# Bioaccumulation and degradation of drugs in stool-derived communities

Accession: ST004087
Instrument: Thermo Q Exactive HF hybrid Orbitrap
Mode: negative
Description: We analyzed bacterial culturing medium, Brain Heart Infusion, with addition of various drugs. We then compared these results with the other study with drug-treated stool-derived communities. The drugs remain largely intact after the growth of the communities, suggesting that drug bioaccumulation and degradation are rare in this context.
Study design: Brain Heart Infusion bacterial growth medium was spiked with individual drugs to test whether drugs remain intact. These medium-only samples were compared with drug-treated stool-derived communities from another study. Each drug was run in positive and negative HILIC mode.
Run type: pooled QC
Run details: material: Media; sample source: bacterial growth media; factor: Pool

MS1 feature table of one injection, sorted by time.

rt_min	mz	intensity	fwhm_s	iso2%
1.50	133.023	4.2e5	2	-
1.50	256.838	2.4e5	13	-
1.50	112.964	2.0e5	2	-
1.50	310.120	4.0e5	7	-
1.50	176.082	2.6e5	8	-
1.50	300.073	2.4e5	5	-
1.50	333.083	2.0e5	9	-
1.50	183.041	1.6e5	7	-
1.51	316.107	3.4e5	7	-
1.51	179.034	1.7e5	12	-
1.51	229.058	1.4e5	7	-
1.52	196.072	5.1e5	6	-
1.52	454.183	3.3e5	5	-
1.52	200.056	3.3e5	5	-
1.52	305.216	1.5e5	9	-
1.52	133.056	1.4e5	4	-
1.52	398.193	1.3e5	7	-
1.53	270.066	4.6e5	6	-
1.53	245.045	2.1e5	6	-
1.53	232.939	1.8e5	10	-
1.53	230.050	1.7e5	8	-
1.53	155.046	1.5e5	7	-
1.53	362.092	1.3e5	5	-
1.53	229.037	1.7e5	5	-
1.53	296.042	1.5e5	6	-
1.54	184.043	2.7e5	7	-
1.54	264.088	1.5e5	5	-
1.55	120.037	6.6e5	2	-
1.55	277.184	2.7e5	7	-
1.55	87.022	1.5e5	6	-
1.55	342.027	1.3e5	4	-
1.55	424.176	6.8e5	5	-
1.55	430.220	1.3e5	6	-
1.56	189.033	9.2e5	6	-
1.56	128.071	3.7e5	8	-
1.56	159.007	2.6e5	11	-
1.56	470.160	2.6e5	5	-
1.56	291.200	2.4e5	8	-
1.56	224.104	1.8e5	7	-
1.56	270.110	1.5e5	7	-
1.56	221.024	1.2e5	11	-
1.56	431.161	1.2e5	6	-
1.57	172.061	1.0e6	8	-
1.57	215.103	6.7e5	10	-
1.57	302.092	5.7e5	3	-
1.57	414.188	3.0e5	8	-
1.57	214.108	2.5e5	9	-
1.57	376.181	2.2e5	6	-
1.57	187.022	2.1e5	5	-
1.57	500.225	1.7e5	5	-
1.57	145.031	1.3e5	5	-
1.58	236.056	6.1e5	7	-
1.58	253.093	2.3e5	5	-
1.58	261.079	2.0e5	5	-
1.58	348.076	1.6e5	4	-
1.58	261.059	1.5e5	3	-
1.58	349.013	1.4e5	25	-
1.58	357.079	1.2e5	13	-
1.58	101.024	7.7e5	5	-
1.58	218.960	7.5e5	5	-
1.58	233.028	3.9e5	5	-
1.58	127.000	3.2e5	8	-
1.58	321.109	3.0e5	5	-
1.58	279.093	2.8e5	9	-
1.58	189.040	2.7e5	6	-
1.58	292.997	2.7e5	3	-
1.58	147.026	2.6e5	4	-
1.58	263.104	2.2e5	6	-
1.58	146.045	1.9e5	19	-
1.58	73.029	1.6e5	4	-
1.58	260.970	1.4e5	4	-
1.59	151.006	1.4e6	6	-
1.59	247.063	8.8e5	4	-
1.59	239.077	6.8e5	3	-
1.59	362.149	4.9e5	7	-
1.59	389.168	3.3e5	6	-
1.59	457.231	1.8e5	8	-
1.59	80.964	1.7e5	6	-
1.59	209.066	1.5e5	14	-
1.59	437.240	1.4e5	10	-
1.59	72.992	1.4e5	9	-
1.59	303.027	1.4e5	16	-
1.59	174.022	1.2e5	8	-
1.59	621.326	1.2e5	7	-
1.60	61.987	8.4e5	16	-
1.60	177.022	7.1e5	8	-
1.60	129.019	6.3e5	8	-
1.60	393.134	6.2e5	5	-
1.60	188.056	5.9e5	13	-
1.60	191.001	3.5e5	6	-
1.60	165.019	2.6e5	5	-
1.60	134.039	4.1e5	5	-
1.60	478.186	2.7e5	4	-
1.60	446.215	2.6e5	5	-
1.60	181.017	2.4e5	7	-
1.60	383.144	1.8e5	5	-
1.60	410.134	1.7e5	5	-
1.60	460.230	1.5e5	9	-
1.60	364.146	1.5e5	8	-
1.60	461.087	1.4e5	5	-
1.60	155.011	1.2e5	6	-
1.61	68.995	1.4e6	17	-
1.61	277.096	9.3e5	7	-
1.61	175.061	2.8e5	5	-
1.61	252.948	2.2e5	8	-
1.61	347.146	1.4e5	5	-
1.61	437.124	1.4e5	3	-
1.62	160.061	9.0e5	7	-
1.62	254.089	6.0e5	4	-
1.62	325.081	6.0e5	6	-
1.62	440.165	3.8e5	8	-
1.62	372.160	3.4e5	5	-
1.62	222.063	3.3e5	4	-
1.62	139.006	1.7e5	3	-
1.62	294.119	1.5e5	7	-
1.62	138.019	1.4e5	34	-
1.62	387.119	1.4e5	5	-
1.62	653.352	1.4e5	4	-
1.62	395.035	1.4e5	5	-
1.62	197.129	1.1e6	7	-
1.62	180.052	4.6e5	5	-
1.62	268.105	4.5e5	4	-
1.62	119.012	3.3e5	4	-
1.62	614.287	2.5e5	3	-
1.62	359.136	1.4e5	3	-
1.62	483.448	1.4e5	3	-
1.62	402.188	1.4e5	5	-
1.62	345.130	1.3e5	4	-
1.63	469.231	6.5e5	4	-
1.63	60.279	6.2e5	6	-
1.63	376.174	4.9e5	3	-
1.63	374.172	2.6e5	7	-
1.63	102.948	2.4e5	9	-
1.63	527.182	2.2e5	4	-
1.63	583.171	1.9e5	4	-
1.63	128.959	1.7e5	13	-
1.63	403.172	1.5e5	4	-
1.64	60.280	6.9e5	5	-
1.64	356.116	6.8e5	6	-
1.64	285.055	5.4e5	5	-
1.64	170.023	4.6e5	5	-
1.64	505.229	3.8e5	5	-
1.64	197.042	3.7e5	5	-
1.64	309.107	3.6e5	4	-
1.64	341.045	3.4e5	6	-
1.64	313.131	2.5e5	4	-
1.64	779.293	2.1e5	3	-
1.64	327.078	1.9e5	6	-
1.64	358.162	1.9e5	3	-
1.64	120.811	1.8e5	5	-
1.64	224.005	1.8e5	6	-
1.64	120.814	1.6e5	5	-
1.64	339.096	1.3e5	5	-
1.64	141.017	1.2e5	5	-
1.64	387.050	5.2e5	4	-
1.64	107.035	3.1e5	3	-
1.64	112.982	2.9e5	5	-
1.64	235.926	2.4e5	23	-
1.64	133.611	1.7e5	3	-
1.64	185.076	1.5e5	3	-
1.64	616.299	1.3e5	4	-
1.64	288.109	1.3e5	9	-
1.64	208.028	1.3e5	3	-
1.65	167.055	3.3e5	4	-
1.65	395.077	1.9e5	3	-
1.65	134.483	1.4e5	4	-
1.66	237.007	1.9e5	8	-
1.67	61.987	7.6e5	3	-
1.67	208.061	4.0e5	6	-
1.67	220.098	3.7e5	6	-
1.67	135.011	3.3e5	3	-
1.67	140.035	3.1e5	9	-
1.67	273.109	2.6e5	10	-
1.67	141.018	2.2e5	2	-
1.67	570.242	2.0e5	4	-
1.67	252.088	1.8e5	6	-
1.67	452.131	4.3e5	4	-
1.67	299.034	3.4e5	6	-
1.67	459.174	2.9e5	2	-
1.67	471.174	2.7e5	3	-
1.67	373.089	2.5e5	3	-
1.67	518.226	2.3e5	4	-
1.67	421.093	2.2e5	4	-
1.67	529.125	2.1e5	3	-
1.67	534.294	2.1e5	6	-
1.67	253.980	1.9e5	4	-
1.67	472.103	1.7e5	3	-
1.67	121.297	1.4e5	3	-
1.67	333.057	1.2e5	3	-
1.67	542.226	1.2e5	2	-
1.68	342.987	1.4e6	3	8
1.68	327.024	1.2e6	5	30
1.68	495.118	1.1e6	3	-
1.68	333.094	7.3e5	4	-
1.68	60.765	6.4e5	4	-
1.68	72.266	4.6e5	4	-
1.68	388.993	4.5e5	3	-
1.68	405.115	3.8e5	4	-
1.68	413.183	3.1e5	3	-
1.68	404.131	2.7e5	4	-
1.68	344.074	2.7e5	4	-
1.68	494.122	2.4e5	3	-
1.68	416.131	1.7e5	4	-
1.68	361.089	1.7e5	3	-
1.68	192.023	1.6e5	12	-
1.68	517.215	1.6e5	2	-
1.68	383.990	1.5e5	4	-
1.68	432.127	1.4e5	3	-
1.68	269.059	1.4e5	3	-
1.68	242.001	1.2e5	3	-
1.69	110.024	8.2e5	4	-
1.69	60.766	7.7e5	4	-
1.69	200.056	6.9e5	4	-
1.69	244.059	5.8e5	4	-
1.69	72.268	5.0e5	4	-
1.69	379.082	4.1e5	3	-
1.69	385.089	3.8e5	4	-
1.69	152.035	3.6e5	4	-
1.69	311.050	3.4e5	3	-
1.69	389.062	2.8e5	4	-
1.69	181.036	2.3e5	4	-
1.69	487.133	2.1e5	2	-
1.69	153.030	1.8e5	3	-
1.69	360.998	1.7e5	4	-
1.69	173.926	1.5e5	7	-
1.69	249.019	1.4e5	13	-
1.69	345.038	1.4e5	12	-
1.69	182.045	1.3e5	6	-
1.69	89.265	1.3e5	3	-
1.69	66.143	1.2e5	2	-
1.70	347.073	1.1e6	3	-
1.70	448.157	8.1e5	4	-
1.70	339.065	6.1e5	4	-
1.70	136.027	5.0e5	4	-
1.70	260.114	4.7e5	5	-
1.70	504.184	2.3e5	3	-
1.70	391.136	1.9e5	3	-
1.70	116.034	1.4e6	3	-
1.70	379.101	1.0e6	3	-
1.70	262.039	5.6e5	6	-
1.70	92.024	4.1e5	4	-
1.70	136.991	3.8e5	3	-
1.70	381.061	3.4e5	4	-
1.70	141.018	3.4e5	3	-
1.70	349.127	3.0e5	2	-
1.70	417.115	3.0e5	4	-
1.70	273.146	2.7e5	10	-
1.70	234.956	2.7e5	4	-
1.70	371.071	2.6e5	3	-
1.70	299.016	2.0e5	14	-
1.70	421.068	1.7e5	3	-
1.70	89.263	1.4e5	4	-
1.70	236.999	1.4e5	15	-
1.70	292.075	1.3e5	3	-
1.71	322.105	6.5e5	4	-
1.71	518.145	6.2e5	3	-
1.71	118.040	4.7e5	4	-
1.71	245.114	4.6e5	4	-
1.71	435.119	4.1e5	3	-
1.71	503.200	3.1e5	4	-
1.71	267.010	1.9e5	10	-
1.71	291.083	1.3e5	3	-
1.72	244.082	5.7e5	7	-
1.72	451.067	3.8e5	3	-
1.72	488.179	3.5e5	3	-
1.72	335.111	3.4e5	3	-
1.72	347.111	2.3e5	2	-
1.72	100.003	2.3e5	8	-
1.72	313.013	2.2e5	4	-
1.72	232.932	1.7e5	5	-
1.72	299.125	1.6e5	5	-
1.72	292.083	1.6e5	7	-
1.72	245.077	1.4e5	4	-
1.72	214.085	1.4e5	4	-
1.72	217.012	1.2e5	6	-
1.72	508.216	1.4e6	4	-
1.72	198.088	1.3e6	4	-
1.72	476.179	6.4e5	3	-
1.72	263.071	5.2e5	6	-
1.72	169.098	5.0e5	4	-
1.72	567.197	4.5e5	3	-
1.72	167.082	4.1e5	3	-
1.72	354.106	3.9e5	6	-
1.72	383.132	3.8e5	5	-
1.72	300.157	3.4e5	4	-
1.72	317.978	3.0e5	5	-
1.72	471.185	3.0e5	3	-
1.72	386.132	2.9e5	6	-
1.72	490.195	2.8e5	3	-
1.72	358.199	2.2e5	7	-
1.72	370.100	2.0e5	4	-
1.72	489.184	1.9e5	5	-
1.72	413.168	1.8e5	3	-
1.72	413.025	1.6e5	13	-
1.72	220.065	1.4e5	5	-
1.72	296.125	1.4e5	3	-
1.72	78.275	1.3e5	4	-
1.72	78.274	1.2e5	4	-
1.73	191.049	7.4e5	4	-
1.73	411.153	3.2e5	2	-
1.73	305.043	2.6e5	3	-
1.73	135.003	2.2e5	3	-
1.73	465.072	1.5e5	3	-
1.73	403.129	1.3e5	2	-
1.73	107.035	1.3e5	4	-
1.74	281.088	1.1e6	6	-
1.74	188.002	9.6e5	5	-
1.74	78.025	9.1e5	4	-
1.74	148.043	8.8e5	5	-
1.74	78.023	8.6e5	4	-
1.74	155.082	7.2e5	3	-
1.74	458.146	6.2e5	3	-
1.74	329.135	5.8e5	5	-
1.74	201.088	4.9e5	5	-
1.74	399.152	3.5e5	3	-
1.74	350.051	3.3e5	4	-
1.74	349.075	2.4e5	7	-
1.74	373.123	2.2e5	4	-
1.74	201.034	1.8e5	4	-
1.74	421.135	1.7e5	3	-
1.74	310.997	1.7e5	5	-
1.74	235.082	1.5e5	6	-
1.74	116.542	1.5e5	3	-
1.75	541.172	1.1e6	3	-
1.75	512.157	7.4e5	3	-
1.75	298.997	5.3e5	5	-
1.75	139.050	3.6e5	3	-
1.75	540.176	3.3e5	3	-
1.75	474.094	3.1e5	3	-
1.75	408.116	2.7e5	5	-
1.75	200.069	2.6e5	3	-
1.75	127.050	2.4e5	4	-
1.75	453.072	2.1e5	3	-
1.75	263.104	2.0e5	5	-
1.75	204.981	1.9e5	5	-
1.75	433.134	1.7e5	3	-
1.75	313.650	1.6e5	3	-
1.75	310.552	1.4e5	4	-
1.75	385.173	1.3e5	2	-
1.75	249.055	1.4e6	4	-
1.75	366.014	8.2e5	4	-
1.75	321.109	6.8e5	3	-
1.75	411.225	4.2e5	6	-
1.75	136.991	4.0e5	4	-
1.75	526.227	3.5e5	3	-
1.75	412.020	3.5e5	5	-
1.75	509.219	3.2e5	4	-
1.75	267.060	2.7e5	5	-
1.75	364.067	2.4e5	2	-
1.75	247.039	2.0e5	2	-
1.75	190.072	1.9e5	3	-
1.75	314.136	1.7e5	10	-
1.75	187.018	1.7e5	5	-
1.75	407.017	1.4e5	5	-
1.75	297.055	1.3e5	3	-
1.76	291.099	7.4e5	3	-
1.76	358.145	2.9e5	5	-
1.76	425.143	2.2e5	3	-
1.76	174.022	1.7e5	3	-
1.76	190.017	1.3e5	10	-
1.77	75.008	7.1e5	2	-
1.77	61.987	6.7e5	2	-
1.77	173.045	4.3e5	9	-
1.77	356.121	3.9e5	6	-
1.77	440.142	2.8e5	4	-
1.77	202.018	1.5e5	3	-
1.77	290.034	1.4e5	3	-
1.77	595.285	1.4e5	3	-
1.77	279.060	1.3e5	4	-
1.77	362.092	4.2e5	5	-
1.77	428.143	2.5e5	2	-
1.77	252.088	1.8e5	5	-
1.77	368.183	1.4e5	6	-
1.77	167.001	1.4e5	4	-
1.77	453.211	1.2e5	3	-
1.78	328.188	8.4e5	6	-
1.78	290.115	6.6e5	3	-
1.78	336.120	2.4e5	3	-
1.78	405.115	1.8e5	3	-
1.78	333.094	1.6e5	2	-
1.79	348.178	2.7e5	3	-
1.79	318.044	1.4e5	4	-
1.79	188.933	1.4e5	18	-
1.79	378.124	1.4e5	2	-
1.79	339.065	1.3e5	2	-
1.80	319.078	5.5e5	4	-
1.80	162.042	3.9e5	3	-
1.80	360.178	1.5e5	3	-
1.80	250.057	2.4e5	3	-
1.80	204.051	2.3e5	3	-
1.80	294.028	2.3e5	4	-
1.80	184.074	1.8e5	4	-
1.80	338.110	1.2e5	4	-
1.81	165.078	5.6e5	3	-
1.81	330.107	3.9e5	3	-
1.81	309.101	2.3e5	3	-
1.81	211.083	1.5e5	3	-
1.81	350.143	1.4e5	3	-
1.82	146.938	1.4e6	30	-
1.82	186.113	8.5e5	5	-
